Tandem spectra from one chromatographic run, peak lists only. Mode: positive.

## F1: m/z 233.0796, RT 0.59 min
233.081 <100>  219.023 <9>  215.978 <8>
208.966 <14>  207.021 <8>  195.133 <7>
193.007 <11>  187.929 <7>  186.140 <7>
180.069 <10>  179.038 <12>  177.006 <7>
173.121 <9>  173.044 <9>  170.978 <8>
162.987 <10>  162.969 <22>  158.972 <11>
158.069 <10>  155.106 <7>  150.968 <9>
147.057 <8>  146.969 <13>  145.004 <9>
144.957 <9>  144.926 <9>  143.997 <21>
125.987 <17>  118.948 <7>  113.961 <9>
106.975 <9>  100.969 <19>  98.097 <11>
86.095 <12>  84.959 <54>  78.998 <7>

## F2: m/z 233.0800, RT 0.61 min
233.077 <100>  214.999 <9>  214.139 <8>
208.976 <20>  197.015 <8>  192.978 <8>
191.000 <9>  190.950 <7>  188.990 <8>
186.077 <12>  185.984 <10>  183.021 <12>
180.978 <7>  178.997 <9>  175.019 <8>
162.971 <21>  161.998 <8>  152.067 <7>
146.976 <9>  145.019 <10>  144.960 <35>
144.003 <8>  140.077 <8>  131.970 <8>
129.022 <8>  129.001 <9>  126.054 <8>
116.963 <10>  108.984 <10>  106.028 <8>
105.043 <11>  100.968 <23>  96.038 <10>
86.095 <8>  85.029 <9>  84.959 <25>

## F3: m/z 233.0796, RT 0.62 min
233.081 <100>  222.021 <6>  221.036 <7>
211.018 <7>  208.975 <17>  207.019 <7>
198.075 <6>  197.014 <7>  192.978 <14>
191.057 <6>  190.963 <18>  186.042 <6>
180.981 <11>  169.097 <6>  163.040 <6>
162.971 <22>  161.028 <7>  159.970 <6>
158.993 <8>  148.922 <6>  144.960 <18>
134.996 <7>  134.970 <5>  128.963 <5>
125.990 <19>  123.054 <6>  120.070 <6>
119.952 <6>  116.961 <8>  113.969 <7>
100.966 <14>  95.084 <6>  86.095 <8>
86.081 <7>  84.961 <39>  77.041 <7>

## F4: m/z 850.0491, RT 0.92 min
850.048 <7>  819.772 <3>  809.016 <12>
808.241 <3>  808.002 <100>  681.667 <4>
675.984 <13>  655.960 <5>  614.326 <4>
563.968 <4>  545.724 <4>  541.978 <4>
394.754 <3>  358.041 <3>  332.957 <4>
330.955 <4>  319.931 <5>  317.944 <3>
299.924 <3>  288.007 <3>  265.018 <3>
248.919 <4>  247.930 <4>  245.937 <18>
236.959 <4>  229.927 <4>  228.913 <7>
227.931 <7>  226.904 <3>  221.047 <3>
204.110 <4>  185.955 <4>  183.954 <5>
175.990 <6>  122.978 <3>  105.034 <3>

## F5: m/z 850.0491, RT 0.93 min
850.045 <13>  809.003 <15>  808.004 <100>
807.919 <4>  787.992 <4>  694.996 <3>
675.989 <9>  639.434 <4>  615.011 <4>
583.973 <3>  542.407 <3>  468.843 <3>
460.988 <3>  441.991 <3>  391.929 <3>
370.043 <4>  360.026 <3>  299.927 <3>
297.964 <4>  281.946 <4>  259.952 <3>
257.969 <3>  254.981 <4>  248.919 <4>
246.926 <8>  245.937 <7>  236.963 <3>
233.075 <3>  227.928 <7>  194.021 <4>
168.065 <3>  164.956 <5>  153.003 <3>
127.987 <3>  121.018 <3>  79.989 <3>

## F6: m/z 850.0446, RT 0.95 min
850.051 <6>  809.010 <17>  808.002 <100>
738.334 <4>  696.001 <3>  676.974 <3>
675.969 <10>  675.917 <5>  655.952 <3>
635.964 <4>  570.770 <3>  451.954 <4>
444.875 <3>  413.032 <4>  398.996 <3>
366.137 <5>  360.944 <3>  340.922 <3>
339.945 <4>  317.948 <4>  303.997 <3>
278.981 <3>  250.913 <5>  248.919 <11>
246.922 <3>  245.940 <12>  238.962 <6>
236.958 <5>  193.918 <3>  185.948 <4>
175.990 <6>  164.960 <6>  155.984 <3>
144.105 <3>  111.978 <3>  82.945 <3>

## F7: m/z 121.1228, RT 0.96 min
113.962 <41>  106.027 <41>  105.067 <33>
104.060 <83>  103.055 <100>  93.069 <74>
91.056 <26>  84.959 <75>  84.079 <33>
79.077 <43>  77.040 <42>

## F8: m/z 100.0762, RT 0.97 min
100.073 <100>  97.029 <8>  97.007 <5>
88.024 <44>  82.064 <12>  79.017 <9>

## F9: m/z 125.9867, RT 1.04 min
108.040 <8>  84.959 <100>  75.008 <11>

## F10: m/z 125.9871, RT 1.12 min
109.030 <12>  108.990 <8>  108.078 <5>
102.971 <6>  99.015 <9>  91.022 <6>
85.967 <4>  84.960 <100>

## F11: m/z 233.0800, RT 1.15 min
233.081 <100>  220.975 <5>  218.066 <4>
215.149 <4>  207.105 <4>  201.040 <4>
197.119 <4>  192.990 <9>  186.009 <4>
185.036 <4>  181.041 <4>  180.980 <4>
174.988 <6>  164.977 <4>  163.032 <12>
162.972 <18>  160.919 <4>  157.989 <7>
152.984 <4>  148.969 <5>  147.002 <4>
144.960 <8>  143.995 <10>  125.987 <7>
124.053 <3>  122.064 <5>  119.003 <4>
118.965 <5>  118.941 <3>  116.963 <8>
113.962 <4>  104.056 <4>  100.931 <5>
88.953 <3>  88.041 <6>  84.959 <47>

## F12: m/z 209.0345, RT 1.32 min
203.868 <5>  181.038 <27>  177.045 <12>
172.073 <11>  171.945 <3>  163.026 <14>
162.974 <14>  162.111 <3>  162.036 <5>
161.989 <8>  157.019 <7>  149.105 <6>
149.059 <100>  147.025 <8>  146.942 <13>
145.015 <9>  144.955 <18>  138.127 <22>
137.954 <11>  125.984 <9>  121.986 <9>
120.005 <10>  107.084 <10>  105.035 <44>
88.955 <16>  87.098 <8>  86.099 <9>
84.960 <14>  75.954 <6>

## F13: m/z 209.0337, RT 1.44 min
202.934 <3>  183.040 <9>  181.041 <15>
180.006 <6>  170.984 <13>  167.026 <6>
166.035 <9>  163.031 <27>  162.971 <17>
161.960 <19>  151.005 <10>  149.060 <100>
149.023 <6>  145.047 <11>  145.006 <9>
144.144 <5>  143.044 <10>  143.022 <8>
125.083 <12>  108.042 <7>  105.034 <66>
99.079 <10>  90.947 <11>  84.961 <39>

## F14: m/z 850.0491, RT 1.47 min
850.051 <14>  810.007 <4>  808.996 <18>
808.000 <100>  807.150 <4>  727.298 <4>
675.985 <17>  608.277 <5>  532.961 <5>
519.137 <4>  495.968 <4>  471.959 <4>
462.198 <4>  452.955 <4>  443.865 <4>
419.991 <4>  417.703 <4>  391.962 <3>
299.927 <4>  291.950 <4>  263.946 <6>
254.975 <7>  250.909 <4>  248.917 <7>
245.938 <10>  243.951 <4>  236.965 <3>
232.919 <5>  229.917 <5>  228.914 <8>
227.927 <8>  210.919 <5>  182.967 <4>
164.960 <4>  154.995 <4>  143.061 <4>

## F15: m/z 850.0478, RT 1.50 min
850.036 <6>  810.001 <3>  809.004 <11>
808.002 <100>  695.981 <3>  694.023 <3>
675.985 <15>  655.971 <7>  649.848 <4>
644.014 <3>  583.967 <3>  460.825 <3>
435.169 <3>  403.951 <3>  337.932 <3>
330.942 <3>  320.918 <3>  299.931 <7>
292.928 <3>  279.965 <4>  269.939 <3>
247.004 <3>  245.935 <9>  243.942 <6>
236.963 <4>  228.911 <5>  223.955 <4>
212.917 <3>  206.968 <3>  175.983 <4>
166.953 <3>  164.959 <3>  162.965 <4>
154.008 <3>  153.003 <3>  126.060 <4>

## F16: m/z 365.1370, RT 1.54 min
339.870 <70>  305.170 <33>  291.077 <77>
281.165 <81>  261.103 <81>  259.081 <93>
256.983 <100>  236.937 <63>  233.047 <65>
230.080 <81>  211.015 <79>  210.983 <58>
192.985 <53>  188.945 <84>  184.942 <88>
141.024 <100>  80.948 <56>

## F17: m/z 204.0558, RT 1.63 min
196.997 <10>  181.948 <6>  181.916 <6>
176.981 <5>  175.017 <5>  163.027 <15>
161.012 <7>  158.962 <7>  156.977 <5>
149.965 <10>  147.070 <7>  147.051 <8>
147.003 <7>  145.081 <7>  143.958 <5>
142.999 <5>  141.089 <7>  140.987 <7>
125.986 <7>  120.028 <10>  118.947 <6>
118.931 <5>  117.962 <6>  114.985 <6>
114.970 <8>  113.963 <7>  109.069 <7>
91.939 <7>  84.960 <100>

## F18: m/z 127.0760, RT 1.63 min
127.074 <57>  117.015 <16>  105.041 <11>
102.969 <11>  99.003 <14>  88.023 <16>
84.961 <100>  84.044 <18>  80.993 <14>
79.052 <13>

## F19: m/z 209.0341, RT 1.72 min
192.099 <8>  182.979 <3>  180.987 <14>
175.097 <3>  163.015 <6>  162.967 <6>
153.058 <7>  149.059 <100>  137.044 <8>
137.026 <5>  134.971 <12>  130.966 <9>
127.000 <6>  125.071 <5>  105.961 <5>
105.034 <78>  98.958 <4>  87.048 <13>
84.961 <41>  78.998 <7>

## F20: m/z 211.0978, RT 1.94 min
211.096 <6>  206.162 <3>  206.098 <4>
186.932 <5>  152.929 <5>  152.131 <3>
149.060 <100>  146.998 <6>  132.100 <10>
131.970 <5>  126.997 <12>  126.949 <6>
125.991 <7>  111.081 <4>  105.035 <34>
102.972 <9>  99.935 <6>  86.097 <11>
84.959 <9>

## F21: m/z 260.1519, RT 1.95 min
257.049 <21>  251.052 <20>  242.143 <100>
236.004 <27>  232.155 <38>  223.056 <48>
219.054 <26>  216.074 <18>  214.143 <95>
213.129 <26>  205.038 <27>  204.093 <21>
189.011 <19>  185.949 <16>  184.989 <30>
183.021 <35>  173.049 <20>  172.018 <18>
167.023 <34>  164.991 <17>  158.970 <20>
149.013 <34>  146.963 <26>  145.075 <16>
142.082 <36>  141.982 <16>  141.088 <27>
140.110 <41>  136.958 <23>  132.096 <16>
131.000 <35>  118.085 <23>  115.033 <35>
112.991 <26>  110.070 <21>  87.030 <60>

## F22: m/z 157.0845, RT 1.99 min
157.084 <100>  141.092 <12>  139.964 <5>
133.976 <10>  132.957 <9>  115.956 <4>
113.010 <12>  97.062 <12>  92.947 <11>
86.993 <9>

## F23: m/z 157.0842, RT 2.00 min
157.086 <100>  149.011 <10>  147.026 <16>
143.126 <4>  141.098 <14>  139.964 <13>
139.074 <14>  138.055 <16>  129.979 <9>
125.981 <8>  125.021 <14>  121.035 <14>
117.058 <9>  117.036 <13>  116.930 <9>
111.967 <13>  111.041 <6>  93.020 <13>

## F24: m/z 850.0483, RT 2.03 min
809.017 <13>  808.986 <11>  808.236 <5>
807.997 <100>  693.963 <5>  693.870 <6>
675.976 <12>  656.003 <6>  647.508 <5>
583.975 <5>  523.966 <5>  431.957 <5>
357.946 <5>  352.996 <4>  349.153 <5>
317.935 <7>  316.853 <6>  310.902 <4>
300.129 <5>  299.922 <9>  268.920 <5>
262.916 <5>  256.957 <4>  249.898 <4>
247.933 <4>  246.921 <14>  245.936 <17>
235.976 <6>  230.926 <5>  228.918 <14>
227.927 <10>  222.963 <4>  212.922 <6>
138.056 <4>  115.041 <4>  92.028 <6>

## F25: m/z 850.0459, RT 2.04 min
850.049 <12>  810.032 <8>  808.998 <16>
807.993 <100>  676.984 <6>  675.978 <13>
675.929 <6>  584.007 <5>  563.973 <8>
544.993 <5>  524.423 <5>  523.954 <7>
411.934 <5>  391.937 <5>  388.999 <4>
359.947 <6>  339.940 <5>  328.006 <5>
297.930 <5>  282.155 <4>  267.939 <6>
263.931 <5>  249.900 <7>  248.921 <7>
247.932 <6>  246.923 <16>  245.939 <12>
244.924 <5>  243.936 <5>  228.919 <7>
227.926 <5>  208.920 <6>  175.989 <9>
155.003 <4>  150.936 <4>  135.007 <5>

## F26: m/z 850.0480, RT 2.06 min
850.044 <11>  809.011 <18>  808.002 <100>
766.625 <4>  696.019 <4>  688.874 <5>
675.994 <9>  636.973 <5>  573.266 <3>
457.840 <3>  449.000 <3>  404.087 <5>
394.809 <3>  366.981 <3>  339.929 <5>
338.975 <3>  329.977 <4>  328.965 <3>
318.916 <3>  299.925 <3>  297.932 <3>
265.939 <5>  247.925 <4>  246.921 <5>
236.961 <9>  230.927 <4>  229.921 <3>
228.913 <8>  185.957 <3>  180.956 <3>
165.947 <5>  155.983 <3>  155.003 <4>
125.921 <5>  80.948 <3>  79.988 <5>

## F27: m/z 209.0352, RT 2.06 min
195.005 <6>  194.021 <12>  191.109 <7>
190.963 <8>  181.047 <3>  174.968 <6>
168.975 <7>  167.027 <8>  166.991 <12>
165.088 <6>  163.030 <14>  150.996 <10>
149.061 <100>  148.981 <4>  145.017 <4>
135.023 <13>  129.057 <10>  118.939 <6>
116.971 <4>  105.034 <45>  99.001 <6>
97.064 <6>  84.958 <23>  83.050 <9>

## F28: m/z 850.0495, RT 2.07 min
850.047 <18>  810.015 <7>  808.999 <10>
807.999 <100>  723.002 <4>  696.993 <7>
675.978 <18>  669.383 <5>  655.985 <8>
592.921 <4>  563.906 <4>  543.957 <7>
454.953 <4>  370.969 <4>  368.981 <4>
348.980 <6>  322.930 <4>  299.941 <8>
266.933 <4>  261.115 <5>  249.902 <5>
248.922 <5>  247.967 <4>  246.920 <10>
245.934 <17>  243.938 <11>  236.960 <4>
234.967 <5>  232.935 <4>  229.922 <5>
227.925 <6>  212.918 <5>  206.969 <4>
184.988 <4>  139.138 <5>  135.972 <4>

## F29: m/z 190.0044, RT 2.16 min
181.041 <20>  181.010 <11>  179.027 <10>
172.905 <12>  166.008 <14>  164.974 <16>
163.033 <13>  162.969 <8>  161.078 <10>
155.037 <13>  153.055 <15>  149.028 <14>
143.996 <19>  143.036 <13>  142.967 <11>
134.940 <13>  131.078 <15>  130.947 <10>
125.987 <4>  113.847 <13>  113.021 <8>
111.015 <15>  105.936 <8>  103.954 <6>
103.052 <8>  102.970 <11>  101.970 <15>
100.968 <10>  98.975 <15>  85.953 <17>
84.959 <100>

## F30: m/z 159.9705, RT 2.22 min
159.974 <62>  153.956 <13>  149.959 <16>
143.990 <14>  141.958 <100>  141.086 <11>
136.957 <14>  132.085 <13>  131.974 <22>
130.063 <13>  129.960 <14>  128.021 <15>
127.074 <16>  125.993 <17>  118.945 <25>
115.942 <14>  115.005 <15>  114.988 <21>
114.976 <14>  113.962 <59>  98.967 <13>
97.971 <71>  97.098 <17>  95.085 <11>
94.017 <19>  84.961 <28>  83.954 <14>
77.005 <14>

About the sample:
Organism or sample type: Homo sapiens
Instrument: maXis
Material: stool
Clinical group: rotavirus vaccine responder
Treatment: antibiotic use: <1 month
Cesarean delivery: Yes
Extract: 90% ethanol
Data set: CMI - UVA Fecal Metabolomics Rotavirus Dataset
